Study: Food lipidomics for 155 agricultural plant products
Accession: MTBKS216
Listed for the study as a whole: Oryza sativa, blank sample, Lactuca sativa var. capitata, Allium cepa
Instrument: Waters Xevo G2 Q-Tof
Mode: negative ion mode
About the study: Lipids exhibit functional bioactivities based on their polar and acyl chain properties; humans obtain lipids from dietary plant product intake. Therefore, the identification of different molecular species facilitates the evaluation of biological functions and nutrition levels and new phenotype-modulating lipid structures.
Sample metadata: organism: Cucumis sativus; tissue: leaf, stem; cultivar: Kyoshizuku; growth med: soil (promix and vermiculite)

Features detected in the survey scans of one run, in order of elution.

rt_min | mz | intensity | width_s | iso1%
10.17 | 137.0350 | 2.7e2 | 3 | -
10.17 | 485.2841 | 2.5e2 | 2 | -
10.18 | 101.9325 | 3.0e2 | 1 | -
10.18 | 951.5171 | 2.2e2 | 1 | -
10.18 | 159.9815 | 2.6e2 | 2 | -
10.19 | 734.4634 | 3.7e2 | 3 | -
10.19 | 123.0573 | 2.9e2 | 2 | -
10.19 | 219.8500 | 2.5e2 | 1 | -
10.19 | 124.0548 | 2.1e2 | 4 | -
10.19 | 670.4624 | 5.4e2 | 2 | -
10.20 | 299.2054 | 6.4e2 | 5 | -
10.20 | 756.4497 | 3.7e2 | 1 | -
10.20 | 692.4383 | 2.5e2 | 1 | -
10.20 | 758.4552 | 2.1e2 | 3 | -
10.21 | 255.8255 | 2.0e2 | 2 | -
10.22 | 197.8116 | 5.1e2 | 3 | -
10.22 | 320.7148 | 3.7e2 | 2 | -
10.22 | 187.9433 | 2.4e2 | 3 | -
10.22 | 937.5398 | 5.8e2 | 3 | 80
10.22 | 322.7131 | 3.3e2 | 2 | -
10.23 | 691.4369 | 7.7e2 | 16 | -
10.23 | 144.8795 | 3.6e2 | 2 | -
10.23 | 938.5561 | 3.6e2 | 1 | -
10.23 | 324.7118 | 2.4e2 | 3 | -
10.24 | 952.5188 | 3.6e2 | 2 | -
10.24 | 673.4761 | 2.2e2 | 3 | -
10.24 | 731.4211 | 2.0e2 | 2 | -
10.24 | 734.4764 | 2.4e2 | 2 | -
10.24 | 754.4434 | 4.3e2 | 1 | -
10.25 | 127.0543 | 2.2e2 | 3 | -
10.25 | 695.4612 | 7.2e2 | 3 | -
10.25 | 199.8102 | 2.5e2 | 3 | -
10.25 | 159.9773 | 2.0e2 | 4 | -
10.26 | 144.8851 | 4.0e2 | 4 | -
10.26 | 243.8980 | 3.5e2 | 1 | -
10.26 | 692.4367 | 4.1e2 | 3 | -
10.26 | 187.9420 | 3.1e2 | 2 | -
10.27 | 732.4513 | 3.8e2 | 2 | -
10.27 | 697.4819 | 3.1e2 | 3 | -
10.27 | 257.8193 | 2.3e2 | 2 | -
10.28 | 197.8083 | 5.0e2 | 8 | -
10.28 | 694.4716 | 4.8e2 | 2 | -
10.28 | 320.7194 | 4.0e2 | 5 | -
10.29 | 695.4720 | 5.8e2 | 4 | -
10.29 | 696.4797 | 5.0e2 | 2 | -
10.29 | 952.5110 | 2.5e2 | 2 | -
10.29 | 951.5216 | 4.3e2 | 4 | -
10.29 | 136.0497 | 2.6e2 | 2 | -
10.30 | 778.4405 | 2.0e2 | 2 | -
10.31 | 180.8442 | 6.1e2 | 1 | -
10.31 | 754.4272 | 5.3e2 | 3 | -
10.31 | 938.5422 | 4.1e2 | 4 | -
10.31 | 101.9360 | 2.7e2 | 3 | -
10.32 | 695.4611 | 6.8e2 | 2 | -
10.32 | 119.9434 | 3.3e2 | 2 | -
10.32 | 199.8078 | 2.7e2 | 4 | -
10.32 | 123.0545 | 2.5e2 | 2 | -
10.32 | 756.4475 | 5.2e2 | 2 | -
10.32 | 320.7149 | 4.9e2 | 2 | -
10.33 | 187.9395 | 2.4e2 | 2 | -
10.33 | 734.4567 | 2.0e2 | 1 | -
10.33 | 219.8489 | 3.2e2 | 3 | -
10.33 | 199.8053 | 2.4e2 | 2 | -
10.33 | 134.8936 | 2.1e2 | 1 | -
10.34 | 148.0555 | 4.4e2 | 2 | -
10.34 | 694.4562 | 4.3e2 | 3 | -
10.34 | 938.5589 | 2.8e2 | 5 | -
10.35 | 142.8843 | 5.7e2 | 3 | -
10.35 | 696.4769 | 2.5e2 | 3 | -
10.35 | 322.7205 | 5.5e2 | 2 | -
10.36 | 691.4417 | 6.7e2 | 4 | -
10.36 | 221.8421 | 2.2e2 | 2 | -
10.36 | 146.9675 | 5.4e2 | 5 | -
10.36 | 693.4625 | 7.1e2 | 1 | -
10.36 | 697.4866 | 2.2e2 | 4 | -
10.36 | 286.7585 | 1.9e2 | 2 | -
10.37 | 670.4539 | 5.6e2 | 2 | -
10.37 | 146.9608 | 3.3e2 | 2 | -
10.37 | 134.0337 | 2.1e2 | 5 | -
10.38 | 672.4613 | 4.6e2 | 2 | -
10.38 | 938.5282 | 1.9e2 | 2 | -
10.38 | 299.1994 | 4.5e2 | 3 | -
10.39 | 197.8093 | 5.0e2 | 4 | -
10.40 | 692.4419 | 3.5e2 | 5 | -
10.40 | 144.8837 | 3.2e2 | 2 | -
10.40 | 148.0514 | 3.2e2 | 6 | -
10.41 | 299.2020 | 7.6e2 | 2 | -
10.41 | 672.4705 | 4.1e2 | 2 | -
10.41 | 195.8099 | 3.7e2 | 4 | -
10.41 | 148.0538 | 2.0e2 | 3 | -
10.42 | 697.4708 | 6.0e2 | 2 | -
10.42 | 124.0538 | 4.0e2 | 2 | -
10.42 | 951.5267 | 2.6e2 | 2 | -
10.43 | 670.4508 | 5.1e2 | 2 | -
10.43 | 937.5385 | 3.2e2 | 1 | -
10.43 | 696.4570 | 2.9e2 | 1 | -
10.44 | 320.7200 | 2.4e2 | 2 | -
10.44 | 751.4024 | 2.3e2 | 1 | -
10.46 | 136.0517 | 2.0e2 | 4 | -
10.47 | 146.8773 | 2.0e2 | 2 | -
10.47 | 672.4666 | 4.2e2 | 3 | -
10.47 | 756.4428 | 3.2e2 | 3 | -
10.47 | 697.4803 | 3.0e2 | 2 | -
10.47 | 696.4555 | 2.3e2 | 2 | -
10.48 | 691.4373 | 6.9e2 | 2 | -
10.48 | 197.8078 | 4.4e2 | 2 | -
10.48 | 754.4256 | 2.9e2 | 2 | -
10.48 | 951.5278 | 1.9e2 | 1 | -
10.49 | 322.7097 | 4.7e2 | 2 | -
10.49 | 692.4362 | 3.0e2 | 2 | -
10.50 | 670.4601 | 6.3e2 | 2 | -
10.50 | 127.0514 | 3.2e2 | 2 | -
10.50 | 694.4526 | 5.2e2 | 5 | -
10.51 | 137.0374 | 2.0e2 | 2 | -
10.51 | 123.0554 | 2.2e2 | 3 | -
10.52 | 756.4357 | 3.5e2 | 3 | -
10.52 | 219.8450 | 2.9e2 | 2 | -
10.52 | 937.5407 | 6.5e2 | 2 | -
10.52 | 672.4639 | 4.7e2 | 2 | -
10.52 | 939.5417 | 3.3e2 | 2 | -
10.52 | 754.4288 | 3.1e2 | 2 | -
10.52 | 485.2888 | 2.3e2 | 2 | -
10.53 | 673.4868 | 2.6e2 | 2 | -
10.54 | 691.4380 | 5.7e2 | 4 | 43
10.54 | 951.5083 | 2.7e2 | 3 | -
10.54 | 197.8103 | 4.4e2 | 4 | -
10.55 | 320.7209 | 3.6e2 | 3 | -
10.56 | 693.4513 | 7.2e2 | 2 | -
10.56 | 106.0404 | 3.1e2 | 3 | -
10.56 | 299.2023 | 7.0e2 | 3 | -
10.56 | 692.4517 | 3.6e2 | 4 | -
10.56 | 322.7126 | 4.0e2 | 3 | -
10.57 | 110.0308 | 3.7e2 | 2 | -
10.57 | 125.0359 | 2.0e2 | 2 | -
10.58 | 142.8815 | 4.2e2 | 4 | -
10.58 | 138.0198 | 3.7e2 | 2 | -
10.58 | 697.4944 | 2.3e2 | 3 | -
10.59 | 134.0351 | 2.1e2 | 2 | -
10.60 | 691.4383 | 7.4e2 | 7 | -
10.60 | 694.4635 | 4.2e2 | 2 | -
10.61 | 757.4604 | 2.4e2 | 4 | -
10.61 | 320.7115 | 4.7e2 | 2 | -
10.62 | 322.7162 | 5.6e2 | 1 | -
10.62 | 195.8107 | 4.9e2 | 4 | -
10.62 | 696.4629 | 3.8e2 | 3 | -
10.62 | 148.0509 | 2.6e2 | 2 | -
10.63 | 769.3984 | 2.6e2 | 3 | -
10.64 | 952.5209 | 3.8e2 | 2 | -
10.64 | 144.8823 | 3.5e2 | 3 | -
10.64 | 255.8184 | 2.4e2 | 2 | -
10.64 | 951.5148 | 2.2e2 | 2 | -
10.65 | 670.4537 | 6.0e2 | 8 | -
10.65 | 734.4669 | 3.9e2 | 3 | -
10.65 | 299.2006 | 5.3e2 | 3 | -
10.65 | 144.8780 | 5.2e2 | 2 | -
10.65 | 697.4885 | 3.1e2 | 2 | -
10.65 | 937.5324 | 3.4e2 | 7 | -
10.66 | 324.7149 | 1.9e2 | 5 | -
10.66 | 754.4105 | 2.6e2 | 2 | -
10.67 | 693.4482 | 7.5e2 | 3 | -
10.67 | 697.4767 | 3.5e2 | 2 | -
10.67 | 692.4351 | 3.2e2 | 5 | -
10.67 | 144.8825 | 2.8e2 | 2 | -
10.67 | 758.4370 | 2.2e2 | 2 | -
10.68 | 139.0086 | 2.7e2 | 2 | -
10.68 | 124.0539 | 2.1e2 | 5 | -
10.68 | 142.8790 | 2.0e2 | 2 | -
10.69 | 695.4626 | 4.8e2 | 4 | -
10.69 | 121.0404 | 2.6e2 | 2 | -
10.70 | 146.9656 | 4.6e2 | 3 | -
10.70 | 756.4582 | 3.4e2 | 4 | -
10.70 | 199.8065 | 3.8e2 | 2 | -
10.70 | 344.1883 | 2.0e2 | 2 | -
10.70 | 299.1954 | 3.9e2 | 2 | -
10.71 | 951.5080 | 6.3e2 | 1 | 35
10.71 | 670.4513 | 4.8e2 | 2 | -
10.71 | 123.0554 | 2.8e2 | 2 | -
10.71 | 322.7140 | 2.7e2 | 2 | -
10.71 | 159.9776 | 2.5e2 | 1 | -
10.72 | 195.8121 | 5.7e2 | 7 | -
10.72 | 255.8227 | 4.7e2 | 1 | -
10.72 | 938.5190 | 2.8e2 | 4 | -
10.73 | 197.8097 | 6.2e2 | 3 | -
10.73 | 146.9661 | 4.0e2 | 6 | -
10.73 | 144.8814 | 3.8e2 | 2 | -
10.73 | 320.7177 | 2.9e2 | 2 | -
10.73 | 324.7125 | 1.9e2 | 2 | -
10.73 | 485.2843 | 4.0e2 | 2 | -
10.73 | 121.0426 | 2.4e2 | 3 | -
10.74 | 696.4827 | 3.1e2 | 4 | -
10.74 | 257.8223 | 2.0e2 | 3 | -
10.74 | 691.4335 | 5.4e2 | 3 | -
10.74 | 672.4800 | 4.9e2 | 3 | -
10.75 | 670.4563 | 4.3e2 | 2 | -
10.75 | 377.2765 | 2.1e2 | 3 | -
10.75 | 219.8461 | 4.2e2 | 1 | -
10.75 | 754.4380 | 5.8e2 | 1 | -
10.75 | 951.5100 | 2.3e2 | 3 | -
10.75 | 139.0073 | 2.1e2 | 4 | -
10.76 | 159.8914 | 2.1e2 | 2 | -
